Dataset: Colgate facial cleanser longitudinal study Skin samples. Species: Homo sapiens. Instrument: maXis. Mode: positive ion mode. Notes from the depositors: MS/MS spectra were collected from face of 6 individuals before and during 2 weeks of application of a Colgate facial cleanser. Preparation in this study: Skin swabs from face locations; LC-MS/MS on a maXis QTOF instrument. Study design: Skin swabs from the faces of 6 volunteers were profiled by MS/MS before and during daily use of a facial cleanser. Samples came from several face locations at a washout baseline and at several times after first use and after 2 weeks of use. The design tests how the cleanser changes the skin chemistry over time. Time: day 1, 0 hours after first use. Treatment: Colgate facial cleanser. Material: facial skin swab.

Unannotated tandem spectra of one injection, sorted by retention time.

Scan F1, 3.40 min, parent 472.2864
peaks <- data.frame(mz = c(472.289, 470.296, 469.224, 457.300, 361.139, 355.201, 351.214, 289.017, 272.165, 239.137, 188.105, 177.112, 134.085, 133.081, 131.074, 117.093, 113.057, 89.055),
  height = c(21, 20, 24, 20, 32, 22, 25, 25, 21, 49, 20, 100, 21, 71, 35, 45, 30, 66))

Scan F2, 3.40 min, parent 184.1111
peaks <- data.frame(mz = c(179.092, 167.070, 165.094, 161.093, 159.969, 156.145, 141.089, 131.975, 131.058, 127.116, 107.079, 97.965, 75.049),
  height = c(90, 86, 94, 66, 100, 90, 73, 86, 57, 62, 79, 61, 48))

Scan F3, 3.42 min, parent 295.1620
peaks <- data.frame(mz = c(295.161, 293.173, 293.113, 279.138, 277.151, 259.166, 253.120, 248.128, 241.001, 237.142, 225.089, 213.017, 211.098, 177.162, 167.106, 167.071, 131.042, 95.084),
  height = c(100, 21, 15, 38, 21, 18, 13, 18, 14, 17, 19, 14, 14, 13, 21, 15, 14, 18))

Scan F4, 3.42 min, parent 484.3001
peaks <- data.frame(mz = c(484.299, 482.322, 481.263, 467.298, 465.233, 438.291, 422.214, 301.130, 286.125, 273.133, 255.109, 244.095, 165.090, 161.114, 133.082, 126.051, 123.075, 83.048),
  height = c(100, 12, 12, 9, 9, 10, 7, 7, 7, 7, 7, 8, 7, 7, 16, 7, 8, 9))

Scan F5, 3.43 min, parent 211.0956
peaks <- data.frame(mz = c(211.092, 175.114, 167.101, 163.117, 150.065, 149.059, 132.089, 131.974, 109.030, 105.035, 95.062),
  height = c(100, 4, 12, 9, 10, 63, 10, 8, 9, 30, 18))

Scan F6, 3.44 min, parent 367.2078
peaks <- data.frame(mz = c(367.212, 365.194, 365.126, 350.207, 309.161, 309.137, 293.138, 292.172, 291.154, 265.146, 253.143, 251.131, 249.152, 208.109, 207.084, 197.118, 183.105, 109.064),
  height = c(100, 33, 27, 6, 12, 7, 8, 11, 6, 6, 5, 33, 5, 5, 5, 6, 8, 5))

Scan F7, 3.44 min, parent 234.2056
peaks <- data.frame(mz = c(234.203, 232.188, 228.979, 189.242, 188.966, 187.179, 186.178, 162.073, 135.117, 122.074),
  height = c(100, 3, 4, 1, 3, 2, 17, 4, 4, 7))

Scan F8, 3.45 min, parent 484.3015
peaks <- data.frame(mz = c(484.295, 482.247, 481.233, 468.291, 467.300, 464.265, 455.210, 438.286, 411.206, 313.165, 297.184, 199.101, 177.093, 159.075, 156.077, 133.096, 127.113, 111.042),
  height = c(100, 13, 6, 5, 5, 7, 6, 11, 6, 6, 6, 6, 6, 6, 6, 5, 5, 6))

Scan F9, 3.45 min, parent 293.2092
peaks <- data.frame(mz = c(276.196, 275.204, 275.177, 257.203, 248.178, 239.118, 221.082, 211.138, 184.156, 178.162, 173.131, 167.143, 165.124, 147.120, 135.111, 134.109, 132.099, 99.049),
  height = c(49, 100, 47, 66, 73, 66, 75, 69, 46, 50, 47, 75, 47, 54, 62, 54, 45, 64))

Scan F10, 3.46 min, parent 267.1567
peaks <- data.frame(mz = c(267.153, 258.139, 251.180, 249.140, 239.143, 237.215, 231.137, 220.095, 210.100, 208.142, 185.151, 163.116, 155.106, 142.095, 135.123, 125.077, 121.107, 81.072),
  height = c(100, 7, 10, 17, 6, 5, 7, 6, 8, 10, 8, 6, 7, 5, 6, 8, 7, 9))

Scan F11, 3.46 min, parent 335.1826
peaks <- data.frame(mz = c(333.208, 333.166, 333.114, 298.154, 290.184, 287.040, 269.110, 269.077, 237.032, 233.099, 222.080, 207.090, 179.100, 161.053, 160.119, 138.059, 137.041, 133.106),
  height = c(57, 100, 55, 59, 41, 43, 51, 42, 38, 41, 41, 42, 48, 41, 41, 51, 37, 41))

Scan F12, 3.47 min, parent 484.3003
peaks <- data.frame(mz = c(484.303, 482.298, 482.235, 466.278, 464.264, 439.283, 416.201, 374.162, 303.100, 271.174, 254.098, 245.132, 186.118, 182.116, 177.108, 159.074, 151.046, 143.121),
  height = c(100, 19, 21, 18, 11, 11, 13, 11, 13, 13, 12, 15, 11, 12, 13, 11, 11, 13))

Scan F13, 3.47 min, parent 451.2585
peaks <- data.frame(mz = c(451.259, 449.286, 449.234, 435.265, 433.223, 372.228, 337.116, 295.147, 265.148, 216.132, 205.123, 198.125, 197.037, 167.104, 165.081, 163.079, 151.075, 133.090),
  height = c(100, 25, 22, 21, 16, 10, 11, 11, 16, 11, 10, 11, 12, 11, 15, 12, 10, 19))

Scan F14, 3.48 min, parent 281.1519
peaks <- data.frame(mz = c(265.155, 263.233, 238.110, 233.042, 227.138, 223.091, 221.115, 199.078, 188.110, 187.105, 181.102, 181.054, 177.084, 175.109, 161.097, 161.063, 147.074, 107.051),
  height = c(19, 19, 16, 22, 22, 16, 20, 29, 16, 74, 17, 20, 21, 16, 19, 30, 20, 100))

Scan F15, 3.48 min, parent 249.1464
peaks <- data.frame(mz = c(249.143, 235.056, 222.089, 207.143, 188.078, 187.069, 177.089, 119.083),
  height = c(100, 12, 8, 12, 16, 8, 11, 11))

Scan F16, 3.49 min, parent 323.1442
peaks <- data.frame(mz = c(323.141, 321.177, 308.186, 299.136, 247.170, 245.219, 229.090, 222.107, 219.146, 215.123, 184.064, 183.101, 183.058, 175.115, 166.084, 163.152, 123.043, 99.043),
  height = c(100, 19, 11, 20, 14, 15, 12, 13, 15, 12, 12, 16, 12, 11, 22, 13, 13, 19))

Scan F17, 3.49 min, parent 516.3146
peaks <- data.frame(mz = c(481.279, 478.286, 416.265, 352.186, 345.133, 317.101, 297.170, 277.132, 263.105, 251.169, 243.152, 239.142, 178.111, 177.110, 139.111, 133.085, 89.064, 87.041),
  height = c(30, 35, 34, 27, 24, 24, 25, 30, 34, 27, 26, 24, 24, 55, 29, 100, 48, 35))

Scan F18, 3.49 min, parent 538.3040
peaks <- data.frame(mz = c(538.306, 503.301, 353.224, 309.193, 295.140, 267.179, 265.163, 243.145, 239.145, 221.135, 181.047, 177.111, 175.094, 133.085, 117.092, 102.059, 89.059, 87.041),
  height = c(16, 11, 10, 10, 9, 10, 19, 11, 10, 31, 17, 92, 19, 100, 17, 9, 44, 10))

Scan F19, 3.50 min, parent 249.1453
peaks <- data.frame(mz = c(249.143, 233.146, 223.035, 221.993, 207.087, 197.126, 196.996, 195.049, 175.114, 171.103, 169.085, 163.115, 149.128, 137.095, 110.073, 97.027),
  height = c(100, 3, 6, 6, 3, 5, 5, 6, 5, 8, 2, 8, 5, 5, 7, 7))

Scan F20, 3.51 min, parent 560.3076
peaks <- data.frame(mz = c(349.178, 337.105, 313.096, 311.200, 283.166, 261.124, 231.169, 230.118, 221.135, 211.160, 177.108, 175.090, 134.086, 133.078, 115.068, 99.073, 89.058, 85.059),
  height = c(43, 35, 35, 33, 35, 33, 36, 31, 32, 36, 80, 34, 29, 100, 32, 28, 81, 30))

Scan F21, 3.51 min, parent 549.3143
peaks <- data.frame(mz = c(549.314, 547.286, 546.299, 513.212, 495.289, 379.170, 337.111, 321.134, 254.145, 232.133, 221.145, 219.148, 188.097, 179.111, 177.111, 133.087, 117.053, 89.061),
  height = c(32, 14, 13, 12, 13, 12, 27, 14, 19, 30, 16, 14, 16, 16, 71, 100, 15, 39))

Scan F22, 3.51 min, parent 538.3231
peaks <- data.frame(mz = c(535.309, 490.269, 395.884, 327.194, 316.183, 309.188, 257.042, 247.130, 225.114, 221.140, 199.117, 193.091, 177.109, 147.076, 138.050, 135.082, 133.086, 89.055),
  height = c(25, 20, 20, 19, 17, 20, 24, 19, 21, 61, 18, 20, 59, 19, 18, 23, 100, 43))

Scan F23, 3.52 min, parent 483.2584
peaks <- data.frame(mz = c(481.257, 466.273, 445.289, 408.305, 389.192, 367.199, 332.122, 297.163, 275.176, 267.160, 241.064, 218.128, 197.142, 188.099, 157.104, 127.074, 110.071, 87.043),
  height = c(100, 33, 36, 39, 40, 36, 34, 39, 33, 34, 39, 39, 41, 34, 37, 43, 41, 35))

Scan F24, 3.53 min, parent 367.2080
peaks <- data.frame(mz = c(367.204, 365.192, 365.134, 350.212, 349.211, 347.211, 329.105, 305.126, 290.140, 283.134, 268.136, 267.148, 265.137, 249.136, 233.151, 175.043, 171.110, 93.071),
  height = c(100, 57, 39, 10, 21, 10, 11, 13, 9, 11, 11, 9, 17, 10, 9, 12, 12, 13))

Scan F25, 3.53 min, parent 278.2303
peaks <- data.frame(mz = c(278.229, 260.163, 245.148, 235.151, 233.161, 230.214, 227.136, 225.157, 209.027, 191.130, 186.191, 166.107, 155.099, 153.119, 133.065, 121.027, 104.070, 94.061),
  height = c(100, 6, 10, 6, 10, 8, 7, 9, 7, 6, 10, 10, 6, 6, 7, 6, 10, 9))

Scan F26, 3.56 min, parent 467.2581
peaks <- data.frame(mz = c(467.262, 465.255, 465.198, 451.281, 375.253, 335.177, 291.158, 268.160, 265.161, 252.131, 234.202, 217.132, 175.131, 166.091, 133.084, 117.091, 103.077, 89.061),
  height = c(100, 68, 15, 18, 17, 18, 15, 25, 18, 20, 15, 15, 18, 15, 22, 16, 22, 28))

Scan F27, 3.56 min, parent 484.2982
peaks <- data.frame(mz = c(484.303, 482.279, 482.234, 466.292, 438.282, 354.124, 351.232, 281.124, 266.106, 257.076, 230.158, 193.113, 179.089, 178.055, 177.055, 175.113, 156.079, 123.044),
  height = c(100, 32, 22, 14, 9, 12, 9, 8, 8, 8, 9, 12, 8, 10, 9, 9, 9, 16))

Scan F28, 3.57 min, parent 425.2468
peaks <- data.frame(mz = c(425.245, 423.248, 423.207, 389.193, 378.274, 335.040, 334.152, 305.165, 265.154, 233.075, 211.131, 207.137, 199.076, 190.100, 182.057, 175.106, 164.087, 120.080),
  height = c(83, 56, 100, 25, 25, 36, 32, 29, 25, 27, 39, 27, 27, 26, 29, 27, 28, 62))

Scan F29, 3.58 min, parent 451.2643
peaks <- data.frame(mz = c(451.263, 449.249, 435.276, 431.719, 419.179, 417.296, 393.230, 349.141, 335.203, 271.161, 251.137, 181.059, 177.088, 177.046, 165.088, 143.089, 103.078, 99.046),
  height = c(100, 24, 17, 6, 7, 8, 9, 7, 7, 7, 7, 9, 7, 7, 6, 7, 8, 7))

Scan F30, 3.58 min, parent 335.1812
peaks <- data.frame(mz = c(302.100, 273.047, 269.188, 259.105, 255.038, 248.029, 203.187, 191.073, 187.149, 183.115, 177.994, 167.068, 165.083, 158.059, 156.105, 145.079, 120.082, 107.080),
  height = c(49, 61, 43, 74, 62, 53, 33, 57, 41, 87, 28, 61, 63, 100, 56, 62, 66, 46))

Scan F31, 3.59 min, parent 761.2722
peaks <- data.frame(mz = c(563.184, 437.243, 402.161, 401.157, 383.137, 343.097, 330.112, 307.180, 307.081, 271.165, 265.110, 233.074, 219.105, 205.083, 199.060, 182.053, 181.049, 167.072),
  height = c(5, 5, 6, 9, 5, 40, 5, 6, 5, 6, 7, 5, 6, 6, 7, 11, 100, 13))

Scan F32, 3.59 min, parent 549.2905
peaks <- data.frame(mz = c(549.288, 428.010, 340.131, 339.125, 337.108, 329.130, 308.098, 307.101, 295.152, 247.135, 216.079, 179.065, 165.090, 153.052, 147.042, 133.087, 131.993, 97.064),
  height = c(100, 18, 16, 29, 34, 17, 17, 19, 15, 16, 17, 16, 18, 22, 28, 26, 15, 15))

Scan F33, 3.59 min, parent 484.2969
peaks <- data.frame(mz = c(482.263, 482.233, 481.246, 450.258, 441.155, 433.250, 383.186, 371.112, 325.151, 311.224, 266.068, 233.114, 191.075, 184.076, 165.048, 163.078, 143.106, 139.055),
  height = c(100, 39, 38, 40, 44, 35, 36, 37, 38, 45, 38, 43, 37, 44, 44, 34, 39, 40))

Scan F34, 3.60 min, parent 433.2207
peaks <- data.frame(mz = c(417.150, 397.261, 361.171, 349.184, 335.226, 334.183, 308.172, 307.170, 283.153, 235.141, 225.070, 207.101, 188.116, 187.114, 187.094, 149.095, 124.078, 107.047),
  height = c(15, 18, 24, 29, 15, 15, 16, 100, 15, 15, 16, 15, 15, 29, 15, 21, 15, 43))

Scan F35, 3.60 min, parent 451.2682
peaks <- data.frame(mz = c(449.253, 434.270, 433.250, 364.213, 340.137, 335.212, 329.095, 259.065, 254.181, 247.125, 237.076, 201.123, 183.104, 165.050, 163.115, 161.065, 139.048, 93.065),
  height = c(100, 15, 30, 18, 21, 16, 39, 17, 18, 24, 15, 15, 21, 18, 37, 37, 17, 19))

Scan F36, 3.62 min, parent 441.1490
peaks <- data.frame(mz = c(439.233, 438.290, 421.281, 387.228, 320.115, 284.185, 265.155, 261.105, 254.128, 245.150, 230.082, 212.082, 195.123, 183.103, 181.134, 155.117, 123.041, 115.075),
  height = c(100, 42, 35, 35, 35, 60, 63, 37, 34, 62, 47, 35, 44, 54, 43, 43, 77, 77))

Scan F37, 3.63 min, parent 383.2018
peaks <- data.frame(mz = c(381.216, 381.175, 364.167, 309.162, 291.210, 283.184, 277.125, 272.195, 251.120, 234.086, 207.100, 181.074, 169.145, 167.061, 143.102, 125.134, 93.068, 80.020),
  height = c(68, 86, 46, 47, 50, 43, 57, 51, 59, 46, 66, 79, 59, 100, 43, 76, 54, 43))

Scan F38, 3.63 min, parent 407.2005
peaks <- data.frame(mz = c(407.205, 405.175, 391.182, 389.198, 371.222, 364.260, 363.153, 315.155, 293.138, 251.124, 233.077, 209.125, 177.111, 167.080, 165.096, 162.064, 123.037, 121.083),
  height = c(100, 14, 19, 10, 9, 12, 16, 10, 10, 19, 10, 10, 13, 11, 19, 11, 10, 9))

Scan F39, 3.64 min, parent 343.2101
peaks <- data.frame(mz = c(341.205, 323.196, 307.179, 305.097, 273.152, 271.099, 254.079, 177.085, 166.070, 163.072, 153.095, 149.093, 139.052, 137.052, 123.078, 119.084, 109.066, 95.052),
  height = c(57, 26, 25, 26, 26, 26, 34, 53, 37, 100, 24, 30, 25, 25, 29, 26, 32, 28))

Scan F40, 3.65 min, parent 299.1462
peaks <- data.frame(mz = c(299.145, 297.148, 283.261, 283.193, 283.108, 263.156, 258.257, 258.055, 257.249, 239.133, 203.065, 198.190, 167.107, 165.129, 161.070, 149.102, 139.105, 89.060),
  height = c(100, 12, 6, 9, 7, 7, 6, 7, 9, 9, 7, 8, 8, 9, 10, 6, 7, 7))

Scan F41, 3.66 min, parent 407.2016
peaks <- data.frame(mz = c(407.204, 405.252, 405.219, 405.182, 391.242, 378.658, 293.142, 293.124, 265.139, 251.124, 251.097, 231.140, 222.063, 215.125, 175.094, 170.087, 165.094, 89.054),
  height = c(100, 11, 15, 24, 23, 8, 11, 9, 8, 34, 17, 8, 8, 28, 9, 9, 9, 9))

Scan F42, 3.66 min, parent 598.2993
peaks <- data.frame(mz = c(598.297, 595.336, 563.214, 385.156, 337.113, 336.204, 319.101, 283.102, 279.158, 277.091, 263.072, 256.126, 237.092, 184.075, 167.069, 157.103, 123.044, 97.065),
  height = c(68, 18, 16, 16, 17, 16, 17, 18, 16, 17, 18, 16, 18, 100, 37, 35, 17, 16))

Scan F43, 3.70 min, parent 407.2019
peaks <- data.frame(mz = c(407.201, 405.270, 405.222, 405.190, 391.225, 389.211, 371.204, 363.142, 293.130, 271.061, 252.129, 251.124, 238.063, 233.112, 225.118, 223.157, 170.036, 109.063),
  height = c(100, 7, 8, 9, 9, 7, 5, 5, 5, 5, 9, 40, 6, 9, 9, 6, 5, 5))

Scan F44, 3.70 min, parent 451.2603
peaks <- data.frame(mz = c(449.262, 371.213, 349.189, 335.150, 295.201, 276.126, 262.075, 243.169, 239.143, 215.138, 209.060, 165.060, 151.110, 137.087, 133.082, 103.074, 95.050, 89.053),
  height = c(100, 18, 16, 20, 15, 16, 19, 20, 23, 16, 18, 34, 21, 16, 53, 20, 15, 36))

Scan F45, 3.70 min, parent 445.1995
peaks <- data.frame(mz = c(445.200, 427.176, 409.216, 389.236, 387.186, 319.216, 275.108, 265.144, 247.133, 177.111, 177.056, 167.101, 145.042, 133.078, 119.077, 103.036, 100.115, 89.057),
  height = c(100, 10, 7, 9, 11, 9, 14, 7, 9, 11, 8, 8, 9, 7, 8, 14, 8, 11))

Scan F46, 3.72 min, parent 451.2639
peaks <- data.frame(mz = c(451.265, 449.241, 449.212, 435.275, 435.238, 431.228, 413.211, 393.220, 389.188, 251.101, 249.104, 215.123, 197.113, 173.110, 161.057, 147.074, 107.082, 103.035),
  height = c(100, 22, 13, 11, 18, 20, 8, 9, 8, 10, 9, 27, 11, 8, 10, 10, 15, 10))

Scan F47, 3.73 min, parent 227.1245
peaks <- data.frame(mz = c(227.123, 209.154, 163.112, 149.059, 139.114, 125.135, 106.910),
  height = c(23, 100, 28, 54, 28, 18, 7))

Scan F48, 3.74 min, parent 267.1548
peaks <- data.frame(mz = c(263.077, 256.054, 250.137, 249.149, 249.104, 245.846, 221.116, 218.100, 209.115, 206.091, 183.099, 177.092, 169.096, 109.099, 97.064),
  height = c(18, 31, 57, 100, 53, 38, 12, 38, 46, 34, 43, 32, 43, 52, 58))

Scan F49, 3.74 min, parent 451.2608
peaks <- data.frame(mz = c(451.262, 449.232, 449.179, 415.219, 399.267, 375.224, 291.144, 279.158, 249.102, 245.139, 209.016, 155.085, 153.064, 147.124, 127.112, 109.065, 97.101, 93.075),
  height = c(100, 17, 9, 9, 8, 7, 8, 8, 9, 12, 7, 7, 8, 8, 9, 7, 7, 8))

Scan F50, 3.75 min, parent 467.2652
peaks <- data.frame(mz = c(467.259, 465.243, 450.267, 449.255, 422.289, 351.172, 349.158, 317.140, 281.099, 276.189, 254.076, 251.121, 223.123, 222.082, 208.130, 177.108, 139.106, 103.037),
  height = c(100, 36, 16, 28, 21, 22, 14, 16, 16, 14, 14, 23, 15, 16, 14, 20, 15, 19))

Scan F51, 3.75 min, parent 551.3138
peaks <- data.frame(mz = c(551.320, 549.298, 549.266, 533.335, 533.295, 485.098, 441.273, 416.226, 412.186, 337.128, 335.163, 323.181, 291.147, 284.129, 254.176, 239.099, 163.112, 156.124),
  height = c(100, 86, 38, 36, 25, 27, 25, 22, 28, 26, 21, 21, 25, 24, 25, 25, 25, 24))

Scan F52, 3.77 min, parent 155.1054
peaks <- data.frame(mz = c(155.109, 139.104, 109.099, 95.085),
  height = c(100, 12, 18, 11))

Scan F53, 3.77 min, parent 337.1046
peaks <- data.frame(mz = c(337.109, 335.180, 324.162, 302.175, 301.145, 271.047, 249.174, 235.170, 235.134, 211.151, 193.123, 189.121, 181.134, 177.126, 175.111, 170.056, 161.099, 121.089),
  height = c(100, 44, 6, 7, 7, 6, 6, 6, 9, 8, 7, 5, 7, 10, 7, 8, 8, 8))

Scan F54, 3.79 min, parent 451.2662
peaks <- data.frame(mz = c(451.266, 449.250, 433.245, 431.267, 415.246, 343.069, 317.214, 308.192, 285.173, 280.127, 275.121, 246.140, 235.134, 191.106, 173.097, 171.122, 165.088, 139.050),
  height = c(100, 31, 13, 12, 6, 7, 7, 7, 6, 8, 6, 10, 9, 18, 7, 6, 12, 6))

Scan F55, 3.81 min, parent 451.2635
peaks <- data.frame(mz = c(451.270, 449.242, 449.147, 433.226, 345.114, 336.237, 335.177, 290.164, 259.106, 251.128, 227.131, 209.153, 193.115, 193.096, 191.108, 139.112, 109.026, 79.048),
  height = c(100, 40, 8, 11, 7, 7, 8, 8, 7, 10, 8, 8, 8, 8, 8, 11, 9, 7))

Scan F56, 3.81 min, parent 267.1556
peaks <- data.frame(mz = c(267.153, 251.199, 250.148, 233.153, 231.139, 227.088, 203.141, 192.151, 189.127, 167.068, 153.133, 123.079, 97.098, 95.079),
  height = c(100, 10, 10, 11, 18, 14, 12, 16, 11, 12, 17, 14, 11, 11))

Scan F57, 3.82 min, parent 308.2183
peaks <- data.frame(mz = c(308.217, 306.150, 291.192, 291.114, 290.206, 282.119, 278.156, 275.196, 273.202, 267.160, 263.199, 255.175, 227.162, 195.094, 193.121, 193.079, 179.126, 164.106),
  height = c(100, 4, 7, 7, 21, 5, 4, 5, 7, 5, 4, 4, 4, 4, 6, 4, 4, 5))

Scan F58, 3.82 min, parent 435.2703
peaks <- data.frame(mz = c(433.255, 433.205, 433.180, 403.140, 389.137, 377.197, 325.173, 319.180, 297.158, 297.124, 295.163, 295.127, 287.102, 263.153, 213.111, 176.081, 124.039, 91.058),
  height = c(100, 74, 34, 32, 31, 30, 34, 37, 30, 44, 42, 46, 30, 31, 51, 41, 45, 57))

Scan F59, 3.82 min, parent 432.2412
peaks <- data.frame(mz = c(430.149, 415.211, 379.245, 371.202, 331.126, 294.215, 289.183, 283.175, 279.236, 271.136, 256.156, 245.133, 171.103, 167.073, 137.053, 129.100, 123.078, 89.054),
  height = c(52, 52, 67, 58, 53, 54, 69, 81, 64, 67, 53, 100, 60, 79, 63, 62, 54, 50))

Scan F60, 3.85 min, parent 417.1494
peaks <- data.frame(mz = c(417.155, 415.236, 385.132, 373.163, 261.105, 231.168, 206.087, 195.085, 195.068, 191.065, 181.088, 181.052, 179.112, 177.112, 133.086, 113.049, 109.067, 89.055),
  height = c(25, 33, 33, 25, 25, 32, 44, 25, 35, 75, 28, 100, 32, 27, 68, 29, 27, 25))

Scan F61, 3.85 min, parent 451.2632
peaks <- data.frame(mz = c(449.243, 432.245, 431.231, 430.288, 415.226, 335.179, 295.140, 265.146, 260.146, 251.122, 249.140, 248.077, 235.141, 235.109, 185.079, 166.162, 141.091, 103.074),
  height = c(100, 26, 24, 26, 25, 37, 29, 25, 23, 31, 38, 25, 27, 43, 45, 25, 25, 34))

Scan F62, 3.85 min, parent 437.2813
peaks <- data.frame(mz = c(437.279, 435.259, 435.220, 422.304, 417.256, 333.169, 319.193, 273.206, 265.112, 251.157, 233.087, 227.131, 211.132, 176.098, 163.102, 133.081, 108.083, 103.075),
  height = c(100, 36, 25, 7, 9, 7, 12, 8, 7, 18, 7, 12, 7, 7, 12, 7, 7, 7))

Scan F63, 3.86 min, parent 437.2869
peaks <- data.frame(mz = c(435.287, 435.242, 419.253, 383.268, 377.210, 331.175, 325.191, 253.126, 245.114, 230.101, 223.125, 211.165, 195.072, 177.099, 133.084, 123.103, 119.043, 110.062),
  height = c(63, 100, 22, 23, 22, 23, 21, 23, 25, 21, 22, 23, 23, 21, 20, 22, 25, 22))

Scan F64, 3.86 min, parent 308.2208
peaks <- data.frame(mz = c(291.204, 290.211, 289.193, 289.164, 275.183, 273.154, 261.193, 222.155, 211.104, 209.145, 183.101, 179.144, 174.093, 137.009, 127.119, 125.092, 123.081, 107.052),
  height = c(70, 64, 50, 55, 45, 50, 46, 52, 74, 100, 79, 45, 52, 77, 52, 46, 45, 60))

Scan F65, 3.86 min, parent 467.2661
peaks <- data.frame(mz = c(467.265, 465.239, 449.261, 448.205, 447.267, 370.075, 345.129, 275.118, 267.149, 265.123, 251.164, 241.064, 187.102, 177.107, 163.106, 149.084, 139.051, 97.067),
  height = c(100, 59, 13, 11, 12, 9, 8, 9, 13, 9, 18, 9, 13, 8, 9, 8, 15, 8))

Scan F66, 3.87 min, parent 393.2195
peaks <- data.frame(mz = c(391.228, 391.197, 331.181, 319.154, 317.238, 307.145, 291.134, 273.188, 253.147, 250.159, 231.111, 211.130, 193.086, 192.112, 183.094, 181.085, 167.100, 123.038),
  height = c(34, 100, 32, 37, 45, 35, 47, 29, 35, 34, 37, 34, 35, 38, 36, 37, 31, 42))

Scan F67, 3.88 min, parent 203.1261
peaks <- data.frame(mz = c(189.121, 185.127, 175.113, 171.094, 169.140, 162.091, 157.124, 157.092, 153.076, 143.126, 139.078, 135.095, 135.078, 125.102, 107.087, 97.105, 93.079),
  height = c(8, 40, 10, 16, 5, 3, 28, 40, 33, 15, 14, 11, 13, 70, 19, 100, 14))

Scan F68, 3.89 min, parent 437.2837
peaks <- data.frame(mz = c(437.289, 435.277, 435.232, 422.280, 418.269, 267.134, 235.131, 221.131, 219.135, 217.167, 199.144, 196.083, 178.124, 177.104, 155.089, 135.101, 133.087, 98.098),
  height = c(100, 44, 94, 22, 21, 23, 22, 23, 23, 22, 20, 29, 24, 28, 21, 25, 52, 23))

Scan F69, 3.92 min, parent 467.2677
peaks <- data.frame(mz = c(467.268, 465.260, 465.227, 465.064, 449.268, 449.239, 391.258, 358.145, 275.195, 251.118, 239.157, 209.150, 177.106, 171.075, 169.085, 155.096, 133.085, 102.066),
  height = c(100, 23, 30, 10, 17, 9, 13, 9, 12, 14, 9, 12, 14, 10, 10, 10, 22, 19))

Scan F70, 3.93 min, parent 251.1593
peaks <- data.frame(mz = c(251.158, 245.046, 234.048, 233.193, 232.160, 215.135, 211.047, 209.107, 209.079, 157.092, 155.022, 143.110, 135.113, 123.114, 95.045, 93.069),
  height = c(100, 14, 3, 7, 8, 5, 7, 7, 9, 6, 3, 7, 6, 7, 4, 6))

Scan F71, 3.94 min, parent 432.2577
peaks <- data.frame(mz = c(415.276, 375.235, 314.200, 297.260, 245.139, 237.169, 235.163, 235.067, 230.136, 227.131, 208.157, 205.129, 171.107, 170.122, 167.079, 155.065, 133.084, 99.040),
  height = c(42, 40, 41, 41, 55, 36, 45, 48, 48, 56, 51, 36, 45, 100, 42, 46, 46, 64))

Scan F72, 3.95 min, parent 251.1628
peaks <- data.frame(mz = c(251.160, 247.969, 233.182, 209.144, 202.031, 195.147, 191.139, 176.053, 175.066, 161.087, 109.100, 93.077, 88.082),
  height = c(100, 6, 7, 8, 7, 9, 7, 11, 3, 10, 5, 8, 2))

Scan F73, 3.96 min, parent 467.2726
peaks <- data.frame(mz = c(467.274, 465.270, 465.231, 464.275, 449.268, 362.177, 350.170, 327.210, 251.122, 229.117, 191.069, 171.119, 165.099, 163.050, 143.093, 139.041, 133.087, 89.058),
  height = c(100, 27, 17, 8, 16, 7, 7, 10, 10, 7, 9, 7, 15, 7, 8, 10, 9, 8))

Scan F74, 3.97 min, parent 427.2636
peaks <- data.frame(mz = c(425.270, 425.225, 409.303, 409.274, 401.262, 393.231, 391.199, 369.177, 309.121, 242.164, 241.127, 221.098, 209.160, 209.118, 201.124, 145.061, 123.083, 99.049),
  height = c(100, 83, 30, 45, 30, 38, 32, 35, 38, 29, 30, 45, 34, 30, 34, 34, 31, 30))
